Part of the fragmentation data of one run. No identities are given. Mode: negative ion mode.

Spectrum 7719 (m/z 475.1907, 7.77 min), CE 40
	63.916 : 12
	97.869 : 10
	101.914 : 10
	112.985 : 78
	161.171 : 10
	214.920 : 100
	214.947 : 39
	271.227 : 59
	301.004 : 28
	339.221 : 48
	357.319 : 26
	359.336 : 14
	413.349 : 31
	435.027 : 12
	455.009 : 15

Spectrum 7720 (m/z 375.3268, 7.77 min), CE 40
	102.956 : 100
	112.985 : 21
	170.945 : 13
	227.009 : 4
	238.931 : 20
	300.987 : 24
	307.193 : 8
	314.989 : 5
	333.322 : 4
	354.983 : 6
	359.018 : 11
	375.327 : 73

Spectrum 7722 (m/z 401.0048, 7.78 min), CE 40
	59.916 : 16
	81.064 : 20
	112.985 : 98
	252.996 : 20
	265.150 : 34
	300.967 : 21
	301.030 : 20
	303.823 : 22
	340.991 : 54
	355.180 : 100
	360.995 : 22

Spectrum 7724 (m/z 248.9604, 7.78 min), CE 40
	112.984 : 100
	180.973 : 3

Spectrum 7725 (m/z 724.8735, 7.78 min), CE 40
	63.909 : 21
	78.921 : 27
	90.122 : 22
	260.831 : 23
	300.975 : 100
	301.016 : 60
	326.730 : 25
	518.749 : 26
	710.109 : 27

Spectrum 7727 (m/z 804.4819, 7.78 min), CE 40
	78.958 : 17
	144.120 : 6
	152.995 : 7
	255.233 : 49
	277.220 : 9
	279.234 : 15
	281.248 : 100
	281.967 : 7
	300.977 : 44
	301.018 : 14
	490.311 : 7
	709.603 : 14
	709.731 : 10
	744.555 : 13

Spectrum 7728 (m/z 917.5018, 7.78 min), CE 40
	215.804 : 100
	215.830 : 29
	300.981 : 36
	354.192 : 14
	434.236 : 16
	627.332 : 11
	720.310 : 13

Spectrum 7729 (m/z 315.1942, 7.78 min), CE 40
	110.975 : 29
	121.066 : 6
	150.955 : 7
	178.950 : 12
	178.964 : 5
	178.992 : 2
	213.802 : 31
	216.993 : 2
	217.123 : 4
	226.994 : 3
	247.209 : 4
	266.991 : 7
	272.143 : 5
	274.997 : 3
	294.983 : 4
	297.247 : 3
	300.998 : 8
	315.198 : 100

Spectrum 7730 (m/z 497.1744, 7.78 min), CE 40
	89.024 : 30
	112.984 : 100
	119.158 : 11
	157.013 : 36
	191.138 : 12
	280.891 : 11
	292.989 : 19
	293.216 : 33
	300.987 : 43
	315.198 : 21
	361.205 : 37

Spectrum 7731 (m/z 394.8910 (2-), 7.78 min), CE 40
	55.882 : 9
	62.396 : 18
	102.948 : 64
	117.803 : 9
	146.938 : 92
	174.957 : 13
	176.895 : 9
	190.928 : 82
	215.379 : 16
	215.404 : 100
	258.918 : 21
	300.969 : 16
	301.005 : 19
	334.992 : 16
	354.995 : 11
	375.003 : 18
	391.135 : 10
	788.376 : 10

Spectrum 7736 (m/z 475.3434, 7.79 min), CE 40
	53.068 : 4
	79.060 : 4
	80.047 : 4
	112.985 : 30
	216.003 : 39
	244.190 : 4
	267.740 : 4
	271.228 : 21
	287.819 : 5
	300.975 : 6
	301.008 : 8
	339.216 : 21
	357.319 : 8
	359.335 : 5
	395.337 : 7
	413.349 : 16
	475.344 : 100

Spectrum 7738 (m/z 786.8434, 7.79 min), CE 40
	153.021 : 12
	158.995 : 14
	201.220 : 12
	245.843 : 11
	300.989 : 100
	604.772 : 14
	710.150 : 25

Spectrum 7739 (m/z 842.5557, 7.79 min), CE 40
	100.035 : 25
	223.110 : 24
	296.711 : 29
	300.987 : 100
	435.916 : 27
	508.554 : 28

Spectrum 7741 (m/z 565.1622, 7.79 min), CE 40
	70.042 : 9
	89.024 : 17
	112.984 : 100
	157.012 : 28
	180.974 : 19
	202.971 : 12
	300.990 : 56
	361.205 : 19
	396.456 : 10

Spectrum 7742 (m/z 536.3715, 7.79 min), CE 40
	78.958 : 23
	112.985 : 11
	192.829 : 11
	245.310 : 11
	300.991 : 31
	339.326 : 100
	536.373 : 87

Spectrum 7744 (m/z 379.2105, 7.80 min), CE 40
	118.965 : 5
	146.960 : 47
	174.932 : 3
	174.955 : 100
	242.943 : 25

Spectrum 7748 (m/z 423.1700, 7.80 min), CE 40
	113.968 : 6
	190.990 : 5
	197.203 : 6
	218.984 : 12
	278.987 : 9
	300.987 : 36
	362.988 : 8
	377.165 : 100
	403.003 : 8

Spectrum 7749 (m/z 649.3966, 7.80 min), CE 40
	106.941 : 39
	271.756 : 36
	300.967 : 75
	301.009 : 100
	432.092 : 40
	592.810 : 38

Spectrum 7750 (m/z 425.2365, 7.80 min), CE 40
	67.001 : 6
	74.087 : 6
	96.959 : 32
	97.056 : 7
	112.985 : 9
	174.956 : 8
	213.002 : 7
	288.940 : 17
	300.969 : 28
	301.012 : 29
	379.181 : 10
	404.987 : 10
	425.236 : 100

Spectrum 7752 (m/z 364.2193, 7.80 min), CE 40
	54.926 : 12
	131.985 : 26
	134.960 : 12
	158.979 : 23
	159.979 : 56
	227.970 : 37
	242.832 : 13
	255.805 : 11
	278.224 : 31
	296.231 : 100
	300.961 : 24
	301.002 : 87
	364.224 : 49

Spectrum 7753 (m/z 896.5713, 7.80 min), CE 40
	66.083 : 10
	189.228 : 10
	200.816 : 11
	210.003 : 10
	300.994 : 100
	354.665 : 11
	547.202 : 11
	710.320 : 19
	710.452 : 23

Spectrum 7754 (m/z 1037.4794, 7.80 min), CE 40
	162.127 : 16
	215.945 : 100
	215.971 : 60
	265.164 : 18
	268.130 : 18
	300.974 : 27
	459.692 : 18
	627.299 : 19
	732.894 : 17
	782.754 : 19
	875.573 : 18

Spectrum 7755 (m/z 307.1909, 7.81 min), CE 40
	102.956 : 100
	112.985 : 15
	170.944 : 9
	215.933 : 5
	215.969 : 3
	238.935 : 4
	266.991 : 8
	286.996 : 3
	307.195 : 22

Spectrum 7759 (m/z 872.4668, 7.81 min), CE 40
	112.985 : 68
	213.879 : 36
	300.972 : 100
	301.015 : 85

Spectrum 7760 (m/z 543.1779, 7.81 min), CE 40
	78.036 : 14
	84.887 : 13
	112.984 : 100
	180.976 : 14
	271.231 : 40
	300.972 : 88
	301.015 : 48
	339.220 : 29
	347.411 : 14
	386.018 : 14
	475.347 : 33
	502.993 : 15

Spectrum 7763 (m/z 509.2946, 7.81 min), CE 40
	96.960 : 19
	106.927 : 7
	118.917 : 7
	146.960 : 60
	147.839 : 7
	174.956 : 94
	236.950 : 9
	296.887 : 6
	300.974 : 27
	301.015 : 15
	304.913 : 88
	483.984 : 7
	509.296 : 100

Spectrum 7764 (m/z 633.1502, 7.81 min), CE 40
	300.967 : 85
	301.012 : 100
	312.805 : 20
	424.685 : 22

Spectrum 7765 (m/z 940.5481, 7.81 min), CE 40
	112.985 : 23
	300.977 : 100
	711.290 : 32
	855.840 : 22

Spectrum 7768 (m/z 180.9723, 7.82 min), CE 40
	101.023 : 3
	112.984 : 100

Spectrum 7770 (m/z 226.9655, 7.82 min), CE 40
	70.998 : 4
	86.993 : 5
	92.995 : 4
	102.988 : 13
	114.988 : 20
	128.996 : 3
	130.983 : 82
	140.996 : 5
	142.994 : 10
	156.993 : 3
	158.978 : 100
	163.000 : 8
	178.992 : 10
	187.002 : 5
	206.990 : 9
	207.009 : 4
	210.975 : 6
	216.187 : 24

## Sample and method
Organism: Triticum aestivum
Instrument: Thermo Q Exactive HF-X Orbitrap
Preparation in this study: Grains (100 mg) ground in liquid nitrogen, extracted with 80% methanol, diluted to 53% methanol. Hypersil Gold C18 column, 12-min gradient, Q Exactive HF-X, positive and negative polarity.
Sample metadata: strain: Zhengmai 7698; method: negative polarity, C18; material: grain; extract: 80% methanol; cultivar: ZM7698
Study: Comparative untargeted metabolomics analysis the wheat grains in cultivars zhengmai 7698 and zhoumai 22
